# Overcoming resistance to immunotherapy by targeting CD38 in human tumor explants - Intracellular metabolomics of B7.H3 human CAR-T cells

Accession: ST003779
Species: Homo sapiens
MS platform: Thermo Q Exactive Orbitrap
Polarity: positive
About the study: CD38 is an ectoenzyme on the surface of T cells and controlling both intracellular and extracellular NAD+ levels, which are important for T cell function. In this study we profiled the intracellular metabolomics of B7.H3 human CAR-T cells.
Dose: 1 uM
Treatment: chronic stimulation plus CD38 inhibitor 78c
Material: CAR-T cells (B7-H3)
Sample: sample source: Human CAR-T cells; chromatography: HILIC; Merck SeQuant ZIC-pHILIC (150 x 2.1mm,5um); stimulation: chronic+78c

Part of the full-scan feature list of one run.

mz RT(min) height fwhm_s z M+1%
151.098 3.08 3.0e6 5 - -
122.072 3.08 3.0e6 5 - -
115.087 3.08 2.5e6 5 - -
155.093 3.08 2.4e6 6 - -
117.066 3.08 2.4e6 5 - -
167.093 3.08 2.4e6 7 - -
145.097 3.08 2.3e6 5 - -
126.066 3.08 2.2e6 5 - -
126.103 3.08 2.2e6 5 - -
85.076 3.10 2.2e6 6 - -
90.055 3.14 3.3e6 13 - -
200.056 3.14 2.4e6 18 - -
120.066 3.16 1.4e7 15 1 4
246.170 3.16 1.3e7 22 1 14
213.087 3.16 9.1e6 15 - -
141.066 3.16 3.5e6 15 1 8
192.087 3.18 3.1e7 14 1 8
144.982 3.20 6.1e6 14 1 6
136.087 3.22 4.0e6 19 1 9
355.064 3.22 3.9e6 15 1 24
184.108 3.26 3.8e6 15 1 9
113.071 3.28 6.6e6 13 1 6
232.082 3.31 3.6e6 18 1 10
187.072 3.33 4.6e6 18 1 8
85.076 3.37 3.4e6 5 - -
288.119 3.39 3.6e6 19 - -
101.071 3.51 4.1e6 23 1 5
201.087 3.51 2.7e6 15 1 9
85.076 3.53 2.4e6 7 - -
185.092 3.57 4.7e7 20 1 9
169.061 3.59 5.8e6 14 1 8
128.090 3.59 3.3e6 20 1 4
109.076 3.63 2.6e6 20 1 8
187.060 3.63 2.3e6 14 1 10
127.087 3.65 5.1e7 19 - -
113.071 3.65 5.0e7 13 1 6
121.040 3.65 1.0e7 18 1 7
200.056 3.65 8.1e6 12 1 8
95.061 3.65 5.4e6 13 1 5
85.076 3.65 2.2e6 5 - -
139.051 3.67 6.3e6 18 1 7
83.061 3.67 4.0e6 17 - -
171.077 3.71 4.0e6 20 1 9
199.081 3.71 2.9e6 14 1 7
170.082 3.72 1.0e7 15 1 8
73.076 3.72 3.2e6 15 - -
195.077 3.74 3.8e6 20 1 8
85.076 3.74 2.2e6 5 - -
112.087 3.76 5.4e6 12 1 5
137.083 3.76 2.4e6 10 - -
143.082 3.78 1.1e7 14 1 7
150.076 3.78 7.9e6 31 - -
213.087 3.78 5.6e6 36 - -
131.034 3.78 2.4e6 10 - -
150.113 3.86 1.1e7 23 1 6
98.072 3.88 4.0e6 5 - -
231.098 3.88 3.8e6 27 1 11
216.087 3.88 2.5e6 19 1 11
279.059 3.94 1.2e7 27 1 11
215.067 3.96 2.4e6 24 - -
196.061 3.96 2.2e6 20 - -
335.106 3.98 4.0e6 29 1 19
172.061 4.05 8.8e6 17 1 8
83.061 4.05 3.8e6 16 - -
215.103 4.05 3.5e6 35 1 9
85.076 4.05 3.3e6 5 - -
180.094 4.05 2.5e6 37 - -
252.108 4.09 2.3e6 22 1 11
180.087 4.11 5.2e8 36 - -
229.082 4.11 5.0e6 17 1 10
257.077 4.13 7.1e7 29 1 11
112.087 4.13 1.1e7 5 1 6
73.076 4.13 7.9e6 5 - -
98.071 4.13 6.3e6 5 - -
182.091 4.13 5.1e6 35 - -
140.082 4.13 4.5e6 5 - -
101.071 4.13 4.1e6 5 - -
137.082 4.13 4.0e6 5 - -
154.098 4.13 2.9e6 5 - -
232.082 4.13 2.9e6 15 1 10
151.098 4.13 2.8e6 5 - -
122.071 4.13 2.8e6 6 - -
97.076 4.13 2.6e6 5 - -
110.072 4.13 2.5e6 5 - -
136.087 4.13 2.4e6 5 - -
120.066 4.17 7.2e6 15 - -
284.061 4.17 4.9e6 32 - -
181.090 4.23 3.6e7 36 - -
157.097 4.23 1.2e7 24 1 7
162.076 4.23 8.1e6 35 1 8
368.136 4.25 5.1e6 14 1 15
130.050 4.25 3.5e6 6 - -
180.080 4.27 3.2e6 21 - -
180.095 4.29 3.4e6 30 - -
130.050 4.32 4.4e6 7 1 6
83.061 4.32 4.3e6 3 - -
112.087 4.34 4.3e6 13 - -
122.071 4.34 2.3e6 3 - -
143.082 4.38 8.3e7 16 1 7
125.071 4.38 7.3e6 17 1 7
